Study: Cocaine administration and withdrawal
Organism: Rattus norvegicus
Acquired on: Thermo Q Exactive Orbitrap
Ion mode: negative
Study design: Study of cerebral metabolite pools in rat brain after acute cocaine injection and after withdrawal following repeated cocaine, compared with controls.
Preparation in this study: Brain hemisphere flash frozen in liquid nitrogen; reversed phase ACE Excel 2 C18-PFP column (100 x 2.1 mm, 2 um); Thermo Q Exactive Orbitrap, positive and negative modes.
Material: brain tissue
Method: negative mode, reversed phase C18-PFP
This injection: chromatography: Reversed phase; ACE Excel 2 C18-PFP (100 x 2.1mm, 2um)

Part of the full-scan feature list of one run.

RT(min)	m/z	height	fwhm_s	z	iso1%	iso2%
5.48	773.6	2.2e4	2	-	-	-
5.48	791.6	1.8e4	3	-	-	-
5.48	992.0	1.0e4	4	-	-	-
5.48	583.7	8.6e3	2	-	-	-
5.49	673.7	2.9e4	6	-	-	-
5.49	684.7	2.2e4	3	-	-	-
5.49	447.5	2.2e4	5	-	-	-
5.49	404.5	1.8e4	1	-	-	-
5.49	905.4	1.7e4	1	-	-	-
5.49	410.4	1.3e4	3	-	-	-
5.49	603.6	1.1e4	2	-	-	-
5.49	897.9	3.1e4	4	-	-	-
5.49	299.3	2.4e4	2	1	28	-
5.49	929.3	1.9e4	5	-	-	-
5.49	953.1	1.5e4	5	1	77	-
5.50	956.8	2.8e4	3	-	-	-
5.50	301.3	2.7e4	2	-	-	-
5.50	291.3	9.2e3	2	-	-	-
5.50	535.4	7.8e3	2	-	-	-
5.50	424.7	7.2e3	5	-	-	-
5.50	513.3	7.0e3	4	-	-	-
5.50	706.7	5.4e3	4	-	-	-
5.50	228.6	5.0e3	4	-	-	-
5.51	339.3	2.3e4	3	-	-	-
5.51	868.5	2.0e4	2	-	-	-
5.51	904.2	1.9e4	4	-	-	-
5.51	164.1	1.6e4	2	-	-	-
5.51	883.5	1.5e4	2	-	-	-
5.51	973.1	1.2e4	2	-	-	-
5.51	631.4	1.2e4	5	-	-	-
5.51	797.7	1.1e4	2	-	-	-
5.51	316.1	8.1e3	3	-	-	-
5.51	643.4	6.6e3	3	-	-	-
5.51	671.2	6.3e3	4	-	-	-
5.51	897.1	3.0e4	5	-	-	-
5.51	954.6	1.9e4	5	-	-	-
5.51	761.6	1.8e4	2	-	-	-
5.51	621.7	1.8e4	6	-	-	-
5.51	812.7	1.7e4	7	-	-	-
5.51	917.2	1.1e4	4	-	-	-
5.51	690.5	1.0e4	4	-	-	-
5.51	578.4	8.8e3	1	-	-	-
5.51	748.6	8.5e3	4	-	-	-
5.51	542.4	8.2e3	4	-	-	-
5.51	416.0	8.0e3	4	-	-	-
5.51	507.4	7.9e3	4	-	-	-
5.51	575.7	7.7e3	3	-	-	-
5.51	805.6	5.1e3	2	-	-	-
5.51	229.1	4.9e3	2	-	-	-
5.52	353.0	2.1e4	2	-	-	-
5.52	726.7	2.0e4	5	-	-	-
5.52	884.3	2.0e4	5	1	77	-
5.52	638.8	1.7e4	4	-	-	-
5.52	918.1	1.6e4	2	-	-	-
5.52	914.5	1.5e4	4	-	-	-
5.52	400.8	1.4e4	3	-	-	-
5.52	938.3	1.4e4	5	1	63	-
5.52	855.7	1.4e4	4	-	-	-
5.52	908.8	1.2e4	3	-	-	-
5.52	729.8	1.1e4	6	1	66	-
5.52	925.5	1.1e4	3	-	-	-
5.52	310.7	1.1e4	3	-	-	-
5.52	556.1	1.0e4	2	-	-	-
5.52	826.7	1.0e4	3	-	-	-
5.52	981.7	1.0e4	2	-	-	-
5.52	907.6	9.8e3	3	-	-	-
5.52	690.9	9.7e3	3	-	-	-
5.52	480.4	8.9e3	3	-	-	-
5.52	996.1	7.8e3	4	-	-	-
5.52	676.7	7.3e3	4	-	-	-
5.52	601.0	7.2e3	3	-	-	-
5.52	589.1	6.7e3	5	-	-	-
5.52	769.5	6.1e3	2	-	-	-
5.53	372.3	2.2e4	2	-	-	-
5.53	870.5	2.1e4	3	-	-	-
5.53	383.3	1.6e4	4	1	41	-
5.53	532.9	1.4e4	2	-	-	-
5.53	931.5	1.3e4	3	-	-	-
5.53	665.8	1.3e4	4	-	-	-
5.53	534.4	1.1e4	5	-	-	-
5.53	533.4	9.5e3	3	-	-	-
5.53	893.3	9.2e3	3	-	-	-
5.53	699.6	9.0e3	4	-	-	-
5.53	795.9	7.6e3	4	-	-	-
5.53	923.1	7.5e3	6	-	-	-
5.53	745.6	7.5e3	3	-	-	-
5.53	995.2	7.3e3	4	-	-	-
5.53	822.6	6.8e3	5	-	-	-
5.53	606.8	6.8e3	3	-	-	-
5.53	483.5	6.3e3	3	-	-	-
5.53	349.3	5.6e3	5	-	-	-
5.53	469.5	5.2e3	3	-	-	-
5.53	801.1	4.9e3	4	-	-	-
5.53	871.8	2.6e4	4	-	-	-
5.53	869.3	2.3e4	4	-	-	-
5.53	382.1	2.2e4	2	-	-	-
5.53	980.0	1.7e4	3	-	-	-
5.53	392.3	1.5e4	3	-	-	-
5.53	774.6	1.1e4	3	-	-	-
5.53	461.5	8.0e3	11	-	-	-
